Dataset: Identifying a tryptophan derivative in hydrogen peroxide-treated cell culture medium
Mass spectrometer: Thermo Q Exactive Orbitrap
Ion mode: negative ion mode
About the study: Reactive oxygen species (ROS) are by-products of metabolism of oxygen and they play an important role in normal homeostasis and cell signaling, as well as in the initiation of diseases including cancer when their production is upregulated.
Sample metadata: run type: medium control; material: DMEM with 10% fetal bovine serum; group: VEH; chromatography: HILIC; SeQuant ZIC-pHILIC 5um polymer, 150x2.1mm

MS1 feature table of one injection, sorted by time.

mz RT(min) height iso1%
136.8619 11.52 2.6e4 -
443.1025 11.52 2.4e4 -
241.0116 11.52 2.3e4 -
141.0540 11.52 2.0e4 -
272.0540 11.55 8.6e4 -
222.0382 11.55 3.0e4 -
136.9610 11.55 2.4e4 -
182.0141 11.57 5.3e4 -
159.0289 11.57 4.0e4 -
180.9749 11.57 2.9e4 -
558.0654 11.59 9.0e4 15
110.0236 11.59 1.8e4 -
135.0672 11.59 1.8e4 -
136.0132 11.61 1.5e5 -
300.0490 11.61 9.5e4 -
320.1068 11.61 4.0e4 -
136.8620 11.61 3.4e4 -
317.1029 11.61 3.3e4 -
315.0964 11.61 3.1e4 -
318.1063 11.61 2.5e4 -
136.1292 11.61 2.2e4 -
136.0140 11.64 1.7e5 -
118.0320 11.64 9.2e4 -
319.1096 11.64 9.2e4 -
115.0026 11.64 5.5e4 -
134.0081 11.64 5.1e4 -
132.0020 11.64 4.2e4 -
89.0363 11.64 4.0e4 -
114.0186 11.64 3.9e4 -
135.0109 11.64 3.5e4 -
223.7980 11.64 2.5e4 -
118.0126 11.64 2.5e4 -
133.0047 11.64 2.5e4 -
93.0178 11.67 5.2e4 -
119.0290 11.67 4.4e4 -
247.0391 11.67 4.2e4 -
116.0253 11.67 2.7e4 -
341.0917 11.67 2.6e4 -
116.0059 11.67 2.4e4 -
296.0735 11.67 2.4e4 -
155.0145 11.67 2.1e4 -
96.9762 11.69 1.8e5 -
158.0246 11.69 1.2e5 -
138.0468 11.69 1.1e5 -
397.1149 11.69 8.0e4 -
117.0093 11.69 5.9e4 -
159.0217 11.69 5.9e4 -
115.0428 11.69 4.7e4 -
156.0179 11.69 4.1e4 -
176.0227 11.69 3.8e4 -
154.0112 11.69 3.6e4 -
211.0008 11.69 3.5e4 -
189.0397 11.69 3.2e4 -
304.0439 11.69 2.9e4 -
191.0189 11.69 2.8e4 -
192.0004 11.69 2.7e4 -
295.0765 11.69 2.4e4 -
197.9573 11.69 2.0e4 -
114.9352 11.71 1.5e5 -
354.0727 11.71 8.1e4 -
308.0573 11.71 7.7e4 -
192.9876 11.71 6.2e4 -
80.0106 11.71 4.9e4 -
309.0545 11.71 3.9e4 -
171.0459 11.71 3.7e4 -
170.9658 11.71 3.3e4 -
96.9515 11.71 3.3e4 -
213.9925 11.71 2.6e4 -
257.0907 11.71 2.3e4 -
185.0811 11.71 2.0e4 -
91.0056 11.71 2.0e4 -
343.0203 11.71 2.0e4 -
248.9835 11.73 8.9e4 -
94.9629 11.73 7.5e4 -
236.0302 11.73 6.4e4 -
310.0090 11.73 3.9e4 -
193.0135 11.73 3.6e4 -
386.0629 11.73 3.5e4 -
181.0135 11.75 1.6e5 9
195.0292 11.75 3.2e4 -
311.0059 11.75 2.2e4 -
140.0108 11.75 1.9e4 -
94.9963 11.78 7.6e4 -
77.0273 11.78 6.9e4 -
299.1126 11.78 4.7e4 -
136.8619 11.78 3.1e4 -
214.1046 11.78 3.0e4 -
138.0274 11.78 2.5e4 -
223.9938 11.78 2.2e4 -
298.0310 11.78 2.2e4 -
205.0711 11.78 2.0e4 -
308.0024 11.78 1.9e4 -
307.1147 11.80 1.3e5 12
104.0532 11.80 9.6e4 -
287.1014 11.80 8.6e4 -
222.0993 11.80 5.2e4 -
388.0145 11.80 4.8e4 -
191.0554 11.80 4.6e4 -
72.0079 11.80 3.9e4 -
217.0632 11.80 3.7e4 -
252.1101 11.80 3.7e4 -
217.0825 11.80 2.9e4 -
105.0312 11.83 1.3e5 -
209.9336 11.83 5.4e4 -
243.0708 11.83 2.6e4 -
144.0143 11.85 1.1e5 13
272.9551 11.85 2.8e4 -
231.0595 11.87 1.5e5 -
159.9919 11.87 8.2e4 -
177.0396 11.87 8.1e4 -
170.9961 11.87 5.0e4 -
235.0666 11.87 3.3e4 -
231.0470 11.87 3.1e4 -
200.0226 11.87 2.6e4 -
126.0162 11.87 1.9e4 -
144.0268 11.89 7.7e4 -
323.0287 11.89 7.6e4 -
324.0321 11.89 6.7e4 -
325.0354 11.89 6.6e4 -
303.5370 11.89 6.5e4 -
313.0443 11.89 6.1e4 -
447.0037 11.89 5.7e4 -
253.1321 11.89 5.5e4 -
278.9999 11.89 5.4e4 27
285.9863 11.89 4.8e4 -
208.0836 11.89 4.6e4 -
326.9611 11.89 3.7e4 -
393.0949 11.89 3.0e4 -
251.1253 11.89 3.0e4 -
188.0169 11.89 2.7e4 -
295.0199 11.89 2.7e4 -
305.0418 11.89 2.6e4 -
140.0706 11.89 2.5e4 -
248.1151 11.89 2.3e4 -
221.8001 11.89 2.2e4 -
324.0257 11.89 2.1e4 -
304.0386 11.91 1.9e5 20
608.0826 11.91 1.6e5 -
607.0795 11.91 1.3e5 -
606.0761 11.91 1.2e5 -
192.0172 11.91 6.5e4 -
282.0077 11.91 6.4e4 -
303.0354 11.91 6.3e4 -
91.0389 11.91 5.9e4 -
302.5335 11.91 4.9e4 -
355.9782 11.91 4.7e4 -
524.9815 11.91 2.4e4 -
139.0060 11.91 2.4e4 -
184.0070 11.91 2.3e4 -
631.0685 11.91 2.3e4 -
82.9530 11.91 2.3e4 -
211.0250 11.91 2.0e4 -
232.0101 11.94 7.8e4 -
288.0059 11.94 2.9e4 -
237.0911 11.94 2.2e4 -
363.9835 11.96 7.7e4 -
367.9905 11.96 5.6e4 -
616.1514 11.96 4.1e4 26
233.0776 11.96 2.1e4 -
80.9641 11.98 1.0e5 -
333.9979 11.98 3.7e4 -
284.1381 11.98 2.4e4 -
118.0216 12.01 1.6e5 -
256.0202 12.01 5.6e4 -
76.0384 12.01 3.5e4 -
207.0802 12.01 3.1e4 -
130.0216 12.01 2.9e4 -
107.0524 12.01 2.5e4 -
251.0035 12.01 2.3e4 -
446.1523 12.01 1.9e4 -
103.0211 12.01 1.9e4 -
129.0183 12.03 7.9e4 -
94.9967 12.03 6.4e4 -
154.0499 12.03 2.5e4 -
324.9455 12.03 2.5e4 -
152.0804 12.03 2.0e4 -
131.0250 12.03 1.9e4 -
404.1049 12.06 5.3e4 -
246.9678 12.08 5.5e4 -
175.0240 12.08 3.1e4 -
203.0667 12.08 2.4e4 -
363.0913 12.08 1.9e4 -
190.9720 12.10 2.0e4 -
91.0389 12.12 6.3e4 -
94.9625 12.15 7.3e4 -
134.0462 12.15 7.0e4 -
210.9311 12.17 1.0e5 -
236.9529 12.17 3.0e4 27
211.9994 12.17 2.9e4 -
132.0292 12.17 2.3e4 -
314.9308 12.17 2.0e4 -
209.9337 12.19 2.5e4 -
83.0240 12.24 1.4e5 -
94.9631 12.24 6.7e4 -
107.0432 12.24 2.5e4 -
238.0945 12.24 1.9e4 -
174.9540 12.26 1.6e5 -
310.9022 12.26 7.2e4 -
286.9121 12.26 6.3e4 -
233.9240 12.26 4.9e4 -
155.9460 12.26 3.7e4 -
167.9964 12.26 3.3e4 -
234.9212 12.26 2.8e4 -
160.0243 12.28 1.9e4 -
152.9702 12.35 4.9e4 -
336.8987 12.35 3.8e4 23
280.1039 12.35 3.7e4 -
152.0344 12.35 2.7e4 -
156.9541 12.35 2.6e4 -
101.0233 12.37 1.1e5 -
103.0300 12.37 9.0e4 -
134.9721 12.37 6.3e4 -
134.9596 12.37 5.5e4 -
323.9963 12.37 2.7e4 -
401.9739 12.37 2.2e4 -
102.0267 12.40 6.9e4 -
172.0122 12.40 4.4e4 -
91.0389 12.42 5.7e4 -
194.9392 12.46 7.8e4 -
229.0116 12.46 7.4e4 -
188.9387 12.46 4.7e4 -
325.0548 12.49 4.3e4 -
193.0348 12.51 8.6e4 -
91.0389 12.51 6.3e4 -
258.9210 12.53 2.9e4 -
336.0621 12.53 2.8e4 -
333.1679 12.56 2.9e4 -
136.8622 12.56 2.5e4 -
313.9311 12.58 1.3e5 -
168.9479 12.58 2.5e4 -
148.9637 12.58 2.3e4 -
237.9501 12.58 2.0e4 -
288.9091 12.60 2.7e4 -
355.0415 12.63 1.9e5 9
259.0224 12.63 1.1e5 7
355.0290 12.63 5.3e4 -
377.0235 12.63 4.5e4 -
292.8916 12.63 3.8e4 -
371.0065 12.63 3.2e4 -
186.0778 12.63 2.8e4 -
105.0447 12.63 2.6e4 -
377.0111 12.63 2.6e4 -
392.9885 12.63 1.9e4 -
145.0510 12.65 7.2e4 -
94.9965 12.65 6.7e4 -
122.0350 12.65 4.4e4 -
120.0557 12.65 4.1e4 -
150.0663 12.65 3.2e4 -
118.0400 12.65 2.6e4 -
159.0669 12.65 2.5e4 -
134.0349 12.65 2.5e4 -
137.0346 12.65 2.3e4 -
177.0774 12.65 2.0e4 -
162.0664 12.65 1.9e4 -
172.9986 12.65 1.8e4 -
94.9631 12.67 6.3e4 -
171.0667 12.67 2.5e4 -
157.0512 12.67 2.3e4 -
138.0663 12.67 2.2e4 -
147.0667 12.67 2.1e4 -
132.0557 12.69 8.0e4 -
163.0617 12.69 5.7e4 -
131.0353 12.69 5.1e4 -
121.0509 12.69 3.7e4 -
130.0401 12.69 2.7e4 -
149.0460 12.69 2.2e4 -
194.9962 12.69 2.0e4 -
189.0776 12.69 1.9e4 -
109.0397 12.72 1.3e5 -
148.0507 12.72 4.2e4 -
136.0506 12.72 4.2e4 -
110.0349 12.72 3.0e4 -
68.0130 12.72 2.2e4 -
175.0618 12.72 2.1e4 -
180.9573 12.74 8.8e4 -
94.9959 12.74 5.7e4 -
91.0389 12.74 5.1e4 -
137.0550 12.77 9.1e4 -
222.9145 12.77 5.4e4 -
134.0460 12.77 2.4e4 -
96.9590 12.79 1.1e5 -
234.9321 12.79 2.4e4 -
188.9537 12.79 2.4e4 -
137.1140 12.79 1.8e4 -
140.9646 12.81 1.2e5 -
94.9626 12.81 6.3e4 -
122.9665 12.81 5.4e4 -
93.0178 12.81 5.0e4 -
133.0418 12.81 3.5e4 -
163.0240 12.81 3.5e4 -
135.0491 12.81 3.4e4 -
181.0135 12.81 3.2e4 -
91.0051 12.81 2.2e4 -
388.9712 12.81 2.1e4 -
138.0274 12.81 2.1e4 -
237.9910 12.81 1.9e4 -
310.9932 12.81 1.9e4 -
74.0228 12.84 6.3e4 -
138.0308 12.84 2.6e4 -
154.9952 12.84 2.6e4 -
157.0020 12.84 2.4e4 -
160.9485 12.84 2.2e4 -
73.0195 12.84 1.9e4 -
116.0060 12.86 1.7e5 -
118.0127 12.86 1.6e5 -
159.0087 12.86 6.2e4 -
198.9536 12.86 4.6e4 -
238.9945 12.86 4.2e4 -
90.0267 12.86 3.8e4 -
150.9371 12.86 3.3e4 -
91.0300 12.86 2.2e4 -
318.9787 12.86 2.1e4 -
199.0015 12.86 2.0e4 -
136.9972 12.88 1.4e5 -
137.0552 12.88 1.4e5 -
92.0334 12.88 1.1e5 -
236.9877 12.88 4.4e4 -
91.0291 12.88 4.0e4 -
240.0048 12.88 3.3e4 -
118.9172 12.88 2.3e4 -
241.0012 12.90 1.2e5 -
166.9566 12.90 4.2e4 -
228.9315 12.90 3.6e4 -
276.9317 12.90 3.0e4 -
246.9297 12.90 2.8e4 -
262.9075 12.90 2.2e4 -
239.9978 12.90 2.1e4 -
172.9759 12.90 2.0e4 -
156.9422 12.93 1.5e5 -
134.0463 12.93 2.1e4 -
162.9592 12.95 7.3e4 -
136.8621 12.95 2.2e4 -
289.0332 12.97 4.3e4 -
208.0836 13.02 1.0e5 -
538.0484 13.02 2.2e4 -
203.0668 13.04 3.5e4 -
206.0769 13.04 2.8e4 -
170.8325 13.04 2.5e4 -
266.0882 13.04 2.5e4 -
283.0236 13.04 2.3e4 -
94.9631 13.07 5.5e4 -
282.5221 13.07 3.4e4 -
241.0119 13.07 3.2e4 -
136.8622 13.07 2.9e4 -
205.8321 13.07 2.4e4 -
168.8354 13.07 2.0e4 -
567.0558 13.09 1.4e5 -
565.0490 13.09 1.3e5 -
283.5254 13.09 1.1e5 -
93.0178 13.09 4.2e4 -
361.0076 13.11 1.7e5 8
566.0525 13.11 1.4e5 -
373.5574 13.11 5.1e4 31
590.0414 13.11 5.0e4 15
219.0481 13.11 4.6e4 -
221.0597 13.11 4.4e4 -
360.0111 13.11 4.3e4 -
406.9027 13.11 4.2e4 -
438.9847 13.11 3.1e4 -
282.0203 13.11 2.8e4 -
196.0123 13.11 2.7e4 -
487.1199 13.11 2.3e4 -
195.0503 13.11 1.9e4 -
284.0271 13.11 1.9e4 -
263.0384 13.13 1.9e5 8
235.0133 13.13 1.8e5 7
367.1056 13.13 1.3e5 13
87.0077 13.13 1.3e5 -
221.0119 13.13 1.3e5 8
125.0234 13.13 7.6e4 -
282.0335 13.13 6.8e4 -
170.9961 13.13 5.6e4 -
245.0277 13.13 5.4e4 -
141.0184 13.13 4.3e4 -
366.1093 13.13 3.7e4 -
212.8343 13.13 3.4e4 -
220.0364 13.13 3.1e4 -
67.6435 13.13 2.6e4 -
205.0520 13.13 2.3e4 -
277.0330 13.13 2.1e4 -
320.0292 13.13 2.0e4 -
463.0942 13.13 1.9e4 -
241.0303 13.16 1.2e5 8
239.0226 13.16 1.0e5 -
241.0178 13.16 9.4e4 -
190.0543 13.16 5.3e4 14
99.0077 13.16 5.3e4 -
317.0002 13.16 4.8e4 -
74.0236 13.16 4.5e4 -
93.0179 13.16 4.5e4 -
285.0205 13.16 3.3e4 -
256.9955 13.16 2.9e4 -
275.0062 13.16 2.3e4 -
146.0449 13.16 2.1e4 -
159.0290 13.16 2.1e4 -
189.0510 13.18 1.9e5 -
191.0577 13.18 1.1e5 -
179.0976 13.18 7.1e4 -
257.0334 13.18 4.0e4 -
190.0481 13.18 3.1e4 -
